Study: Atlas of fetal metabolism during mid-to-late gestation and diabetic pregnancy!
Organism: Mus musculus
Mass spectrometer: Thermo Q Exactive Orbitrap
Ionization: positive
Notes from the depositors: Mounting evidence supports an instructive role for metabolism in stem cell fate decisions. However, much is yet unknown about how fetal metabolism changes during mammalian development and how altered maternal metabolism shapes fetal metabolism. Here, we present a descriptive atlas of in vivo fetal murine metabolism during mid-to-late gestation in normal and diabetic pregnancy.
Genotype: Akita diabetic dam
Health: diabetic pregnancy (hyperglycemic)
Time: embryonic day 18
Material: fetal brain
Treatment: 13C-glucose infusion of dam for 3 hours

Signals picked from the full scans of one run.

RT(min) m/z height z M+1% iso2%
21.04 260.9970 1.1e4 - - -
21.04 191.2342 5.3e3 - - -
21.04 89.0602 5.1e3 - - -
21.04 91.0543 4.6e3 - - -
21.10 155.9900 9.0e3 - - -
21.10 313.9543 5.6e3 - - -
21.10 271.0899 5.2e3 - - -
21.10 220.1772 4.5e3 - - -
21.10 183.0977 4.2e3 - - -
21.10 119.0857 4.0e3 - - -
21.16 188.1755 4.8e4 1 13 -
21.16 163.0292 2.0e4 - - -
21.16 156.0026 1.5e4 - - -
21.16 125.0194 4.9e3 - - -
21.16 284.9877 4.7e3 - - -
21.16 124.0039 4.3e3 - - -
21.21 212.1759 4.3e4 - - -
21.21 277.9570 1.8e4 - - -
21.21 284.2942 5.3e3 - - -
21.21 137.9802 5.1e3 - - -
21.21 188.9414 4.4e3 - - -
21.27 212.1354 1.1e4 - - -
21.27 260.9427 5.7e3 - - -
21.27 125.0962 4.9e3 - - -
21.27 240.1704 4.2e3 - - -
21.33 133.0971 1.8e4 - - -
21.33 161.0807 4.1e3 - - -
21.38 219.9708 9.7e3 - - -
21.38 169.1585 5.3e3 - - -
21.44 138.0704 6.5e3 - - -
21.49 137.0960 5.5e3 - - -
21.49 96.0240 4.4e3 - - -
21.49 222.1694 4.2e3 - - -
21.49 84.0813 3.9e3 - - -
21.55 143.0302 5.7e3 - - -
21.55 198.0164 5.1e3 - - -
21.55 288.1952 4.6e3 - - -
21.55 112.0760 4.6e3 - - -
21.61 191.1925 5.5e3 - - -
21.61 200.2008 4.4e3 - - -
21.61 139.9820 4.4e3 - - -
21.67 174.0008 3.3e4 - - -
21.67 180.0026 9.5e3 - - -
21.67 216.1956 4.4e3 - - -
21.72 250.9937 5.2e4 - - -
21.72 121.0189 2.7e4 - - -
21.72 247.9826 1.7e4 - - -
21.72 212.0543 1.2e4 - - -
21.72 375.9245 8.2e3 - - -
21.72 341.9372 6.1e3 - - -
21.72 100.0247 6.0e3 - - -
21.72 187.1520 5.4e3 - - -
21.72 171.0887 4.8e3 - - -
21.78 129.1274 1.6e4 - - -
21.78 191.0934 4.9e3 - - -
21.78 108.0810 4.8e3 - - -
21.84 212.0142 4.4e4 - - -
21.84 111.1171 1.9e4 - - -
21.84 191.1730 4.3e3 - - -
21.84 296.0509 4.0e3 - - -
21.89 212.1182 9.5e3 - - -
21.89 118.0057 6.6e3 - - -
21.89 191.1351 5.7e3 - - -
21.89 117.1388 4.6e3 - - -
21.89 118.0725 4.3e3 - - -
21.89 308.9991 4.1e3 - - -
21.95 212.0734 1.2e4 - - -
22.01 330.2015 4.7e3 - - -
22.01 190.1516 4.2e3 - - -
22.06 212.0578 2.1e4 - - -
22.06 199.9799 1.3e4 - - -
22.06 304.9864 5.3e3 - - -
22.06 118.0501 5.3e3 - - -
22.06 297.9478 5.2e3 - - -
22.06 155.9816 4.7e3 - - -
22.12 141.0508 4.6e4 1 12 16
22.12 212.1755 3.7e4 - - -
22.12 212.0112 3.3e4 - - -
22.12 174.0131 9.0e3 - - -
22.12 263.9601 6.4e3 - - -
22.12 191.2343 5.6e3 - - -
22.12 118.1204 4.6e3 - - -
22.12 315.1486 4.4e3 - - -
22.12 170.1538 4.2e3 - - -
22.18 180.0864 7.0e3 - - -
22.18 282.9725 7.0e3 - - -
22.18 191.0273 5.5e3 - - -
22.18 84.0449 4.9e3 - - -
22.18 134.0810 4.7e3 - - -
22.23 173.0168 3.8e4 - - -
22.23 139.0292 1.0e4 - - -
22.23 212.9854 5.7e3 - - -
22.23 352.9371 5.7e3 - - -
22.23 200.9319 5.3e3 - - -
22.23 378.8734 5.2e3 - - -
22.23 96.0240 5.0e3 - - -
22.23 183.0978 4.8e3 - - -
22.23 169.1585 4.8e3 - - -
22.23 254.0632 4.2e3 - - -
22.29 182.0235 6.0e4 - - -
22.29 95.0400 1.6e4 - - -
22.29 195.9771 1.0e4 - - -
22.29 325.9599 8.4e3 - - -
22.29 107.0858 7.0e3 - - -
22.29 223.0501 5.6e3 - - -
22.29 220.1772 4.6e3 - - -
22.34 168.0436 9.6e3 - - -
22.34 167.0466 8.6e3 - - -
22.34 275.9562 5.1e3 - - -
22.34 123.0072 5.0e3 - - -
22.34 235.9774 4.4e3 - - -
22.41 135.0666 3.1e4 - - -
22.41 159.0075 7.8e3 - - -
22.41 281.9700 6.4e3 - - -
22.41 178.1516 5.7e3 - - -
22.41 180.1017 3.9e3 - - -
22.46 180.0616 7.5e3 - - -
22.46 164.0245 5.2e3 - - -
22.52 218.1827 1.5e4 - - -
22.52 239.9638 1.3e4 - - -
22.52 212.1213 8.8e3 - - -
22.52 116.0021 7.5e3 - - -
22.58 166.0460 6.8e4 - - -
22.58 198.0969 2.0e4 - - -
22.58 140.9970 1.9e4 - - -
22.58 182.0288 6.7e3 - - -
22.63 197.0087 1.6e4 - - -
22.63 304.9363 1.0e4 - - -
22.63 240.9975 7.3e3 - - -
22.63 196.0392 5.8e3 - - -
22.63 224.0754 5.2e3 - - -
22.69 96.9577 1.9e4 - - -
22.69 291.0680 1.9e4 - - -
22.69 275.0904 1.8e4 - - -
22.69 124.0039 5.2e3 - - -
22.74 217.1794 1.0e5 - - -
22.74 274.0565 1.9e4 - - -
22.74 290.0340 1.7e4 - - -
22.74 356.0051 8.5e3 - - -
22.80 212.0141 5.4e4 - - -
22.80 256.0585 3.0e4 - - -
22.80 212.0330 1.6e4 - - -
22.80 173.1283 1.5e4 - - -
22.80 200.1722 1.3e4 - - -
22.80 126.0526 1.2e4 - - -
22.80 166.9748 1.1e4 - - -
22.80 234.2062 1.1e4 - - -
22.80 482.4044 1.0e4 - - -
22.80 173.0920 7.9e3 - - -
22.86 212.0630 6.5e4 - - -
22.86 214.0989 5.6e4 - - -
22.86 351.9366 5.3e4 - - -
22.86 346.9812 4.0e4 - - -
22.86 288.2527 3.1e4 - - -
22.86 212.1361 1.9e4 - - -
22.86 212.0743 1.9e4 - - -
22.86 293.2216 1.9e4 - - -
22.86 249.1850 1.7e4 - - -
22.86 394.3521 1.6e4 - - -
22.86 350.3257 1.4e4 - - -
22.86 212.1113 1.4e4 - - -
22.86 311.9442 1.3e4 - - -
22.86 305.2512 1.2e4 - - -
22.86 268.1901 1.2e4 - - -
22.86 399.2498 8.8e3 - - -
22.86 380.3362 8.3e3 - - -
22.86 252.0486 7.6e3 - - -
22.91 279.1586 2.2e5 1 19 -
22.91 290.2683 1.5e5 1 20 -
22.91 432.2372 1.3e5 1 29 -
22.91 278.2109 1.3e5 1 19 -
22.91 415.2106 8.9e4 1 25 -
22.91 295.2374 5.9e4 1 23 -
22.91 258.2423 4.0e4 - - -
22.91 447.9131 3.4e4 - - -
22.91 332.2787 3.1e4 - - -
22.91 318.2996 2.9e4 - - -
22.91 315.2523 2.9e4 - - -
22.91 430.8868 2.7e4 - - -
22.91 258.2059 2.4e4 - - -
22.91 449.9108 2.4e4 - - -
22.91 432.8844 2.4e4 - - -
22.91 370.9812 2.3e4 - - -
22.91 353.2655 2.2e4 - - -
22.91 212.0811 2.2e4 - - -
22.91 300.2891 2.0e4 - - -
22.91 246.1959 2.0e4 - - -
22.91 166.0861 1.9e4 - - -
22.91 262.2373 1.9e4 - - -
22.91 212.0520 1.9e4 - - -
22.91 452.8801 1.8e4 - - -
22.91 227.2001 1.7e4 - - -
22.91 150.0265 1.7e4 - - -
22.91 230.2109 1.7e4 - - -
22.91 381.2964 1.7e4 - - -
22.91 445.9166 1.7e4 - - -
22.91 428.8902 1.7e4 - - -
22.91 212.1150 1.6e4 - - -
22.91 316.2840 1.6e4 - - -
22.91 255.2315 1.5e4 - - -
22.91 376.3415 1.5e4 - - -
22.91 310.2005 1.5e4 - - -
22.91 316.1874 1.4e4 - - -
22.91 348.3100 1.4e4 - - -
22.91 306.2995 1.3e4 - - -
22.91 256.2265 1.3e4 - - -
22.91 294.2058 1.3e4 - - -
22.91 451.9077 1.3e4 - - -
22.91 188.1644 1.2e4 - - -
22.91 283.2626 1.2e4 - - -
22.91 299.2576 1.1e4 - - -
22.91 240.1957 1.1e4 - - -
22.91 541.0424 1.0e4 - - -
22.91 408.3676 1.0e4 - - -
22.91 141.1272 9.2e3 - - -
22.91 388.2110 9.2e3 - - -
22.91 380.3003 8.6e3 - - -
22.97 158.1538 1.0e5 1 11 -
22.97 238.1797 9.3e4 1 15 -
22.97 117.0700 9.3e4 1 13 -
22.97 228.2318 6.8e4 - - -
22.97 212.1277 6.6e4 - - -
22.97 212.0863 6.3e4 - - -
22.97 200.2007 5.7e4 - - -
22.97 224.2006 5.3e4 - - -
22.97 172.1694 5.2e4 - - -
22.97 212.1772 4.9e4 - - -
22.97 209.0686 4.7e4 - - -
22.97 212.1053 4.4e4 - - -
22.97 272.2579 4.4e4 - - -
22.97 222.1486 3.6e4 - - -
22.97 186.1851 3.6e4 - - -
22.97 213.0942 3.4e4 - - -
22.97 375.9365 3.1e4 - - -
22.97 406.2215 3.0e4 - - -
22.97 244.2266 2.9e4 - - -
22.97 225.1956 2.6e4 - - -
22.97 267.2060 2.6e4 - - -
22.97 216.1955 2.2e4 - - -
22.97 211.1691 2.1e4 - - -
22.97 423.2482 2.1e4 - - -
22.97 198.1851 2.0e4 - - -
22.97 161.0959 2.0e4 - - -
22.97 330.2167 1.9e4 - - -
22.97 162.1122 1.9e4 - - -
22.97 297.1591 1.9e4 - - -
22.97 177.1271 1.9e4 - - -
22.97 373.9444 1.9e4 - - -
22.97 241.0854 1.8e4 - - -
22.97 680.4791 1.7e4 - - -
22.97 251.1752 1.7e4 - - -
22.97 174.1487 1.6e4 - - -
22.97 257.2216 1.6e4 - - -
22.97 313.1894 1.6e4 - - -
22.97 353.2062 1.5e4 - - -
22.97 327.0772 1.5e4 - - -
22.97 315.1487 1.5e4 - - -
22.97 240.1702 1.5e4 - - -
22.97 219.0986 1.5e4 - - -
22.97 212.1174 1.5e4 - - -
22.97 91.0547 1.5e4 - - -
22.97 335.1569 1.4e4 - - -
22.97 212.0781 1.4e4 - - -
22.97 170.1538 1.3e4 - - -
22.97 545.9980 1.3e4 - - -
22.97 223.1688 1.3e4 - - -
22.97 264.1952 1.1e4 - - -
22.97 232.1903 1.1e4 - - -
22.97 265.1905 1.1e4 - - -
22.97 331.1726 1.1e4 - - -
22.97 201.1847 1.0e4 - - -
22.97 179.1064 1.0e4 - - -
22.97 236.1639 1.0e4 - - -
22.97 336.3254 1.0e4 - - -
22.97 274.9312 9.9e3 - - -
22.97 270.2788 9.1e3 - - -
22.97 241.2159 9.0e3 - - -
22.97 285.2166 8.4e3 - - -
22.97 127.1118 7.8e3 - - -
23.02 237.1957 1.9e5 1 16 -
23.02 249.1957 1.4e5 1 16 8
23.02 256.2630 1.1e5 1 16 -
23.02 250.1798 7.8e4 1 15 -
23.02 338.3409 7.5e4 1 24 -
23.02 210.1852 4.2e4 - - -
23.02 405.1988 3.7e4 - - -
23.02 220.1692 3.7e4 - - -
23.02 200.1643 3.3e4 - - -
23.02 231.1159 3.2e4 - - -
23.02 151.0864 3.0e4 - - -
23.02 181.1332 2.7e4 - - -
23.02 214.2163 2.7e4 - - -
23.02 212.0107 2.6e4 - - -
23.02 242.2472 2.3e4 - - -
23.02 144.1382 2.1e4 - - -
23.02 370.2328 1.9e4 - - -
23.02 261.1591 1.7e4 - - -
23.02 194.1536 1.7e4 - - -
23.02 313.9825 1.7e4 - - -
23.02 223.1801 1.6e4 - - -
23.02 226.1797 1.6e4 - - -
23.02 222.1847 1.6e4 - - -
23.02 156.1381 1.6e4 - - -
23.02 284.2942 1.6e4 - - -
23.02 154.1224 1.4e4 - - -
23.02 230.1173 1.4e4 - - -
23.02 146.1174 1.3e4 - - -
23.02 264.2064 1.2e4 - - -
23.02 263.2113 1.2e4 - - -
23.02 208.1694 1.2e4 - - -
23.02 119.0856 1.2e4 - - -
23.02 147.0802 1.1e4 - - -
23.02 95.0608 1.0e4 - - -
23.02 168.1380 9.9e3 - - -
23.02 193.1701 9.8e3 - - -
23.02 178.1223 7.7e3 - - -
23.02 128.0706 7.4e3 - - -
23.08 169.1334 7.1e4 - - -
23.08 188.9574 4.4e4 - - -
23.08 190.9571 4.3e4 - - -
23.08 212.0592 3.6e4 - - -
23.08 236.2006 3.3e4 - - -
23.08 180.1017 3.1e4 - - -
23.08 284.1962 2.8e4 - - -
23.08 433.3561 2.6e4 - - -
23.08 400.8867 2.1e4 - - -
23.08 226.1220 1.7e4 - - -
23.08 318.9380 1.7e4 - - -
23.08 219.0470 1.6e4 - - -
23.08 165.1022 1.5e4 - - -
23.08 162.0911 1.5e4 - - -
23.08 247.1799 9.6e3 - - -
23.08 166.1224 8.6e3 - - -
23.13 220.1328 1.1e5 1 13 -
23.13 202.1225 9.7e4 - - -
23.13 195.1854 2.7e4 - - -
23.13 132.0767 2.6e4 - - -
23.13 147.0762 2.5e4 - - -
23.13 391.9596 2.5e4 - - -
23.13 181.1696 2.4e4 - - -
23.13 396.9152 2.0e4 - - -
23.13 226.1588 2.0e4 - - -
23.13 250.9873 1.8e4 - - -
23.13 245.2008 1.8e4 - - -
23.13 139.1228 1.3e4 - - -
23.13 250.1908 7.3e3 - - -
23.19 218.2111 7.7e4 - - -
23.19 158.0963 6.4e4 - - -
23.19 198.0911 1.4e4 - - -
23.19 219.1487 1.2e4 - - -
23.19 195.1128 1.0e4 - - -
23.19 313.3205 8.4e3 - - -
23.19 390.9630 6.6e3 - - -
23.19 299.3047 6.5e3 - - -
23.25 122.0601 9.8e4 - - -
23.25 144.0806 3.7e4 - - -
23.25 308.0903 1.9e4 - - -
23.25 148.0603 1.7e4 - - -
23.25 614.5706 1.1e4 - - -
23.25 130.0651 8.0e3 - - -
23.25 234.0906 7.2e3 - - -
23.25 143.0701 5.2e3 - - -
23.31 138.0660 2.0e4 - - -
23.31 184.1694 1.8e4 - - -
23.31 198.0550 1.2e4 - - -
23.37 142.0263 5.3e3 - - -
23.37 232.1903 5.1e3 - - -
23.37 469.9369 4.3e3 - - -
23.43 136.1120 1.3e4 - - -
23.43 642.6015 7.5e3 - - -
23.48 184.0729 1.2e4 - - -
23.48 178.1516 6.8e3 - - -
23.48 298.3461 5.5e3 - - -
23.54 151.0322 6.2e3 - - -
23.54 157.1334 4.3e3 - - -
23.60 164.9703 6.9e3 - - -
23.60 500.8887 4.3e3 - - -
23.66 270.3147 7.5e3 - - -
23.66 191.1926 6.6e3 - - -
23.66 149.1372 4.6e3 - - -
23.72 191.1566 4.4e3 - - -
23.78 242.2835 2.0e4 - - -
23.78 194.9971 1.6e4 - - -
23.78 180.9814 1.1e4 - - -
23.78 251.1271 4.4e3 - - -
23.78 217.0816 4.3e3 - - -
23.78 161.0959 3.7e3 - - -
23.78 218.1019 3.6e3 - - -
23.84 193.0016 4.1e4 - - -
23.84 178.9860 2.7e4 - - -
23.84 214.2524 1.7e4 - - -
23.84 169.0016 6.5e3 - - -
23.84 213.1954 4.4e3 - - -
23.90 196.0125 8.2e3 - - -
23.90 445.1640 4.1e3 - - -
23.96 202.9632 4.0e3 - - -
24.02 210.0280 6.5e3 - - -
24.02 195.1418 6.0e3 - - -
24.02 214.9833 5.9e3 - - -
24.08 327.0769 5.4e3 - - -
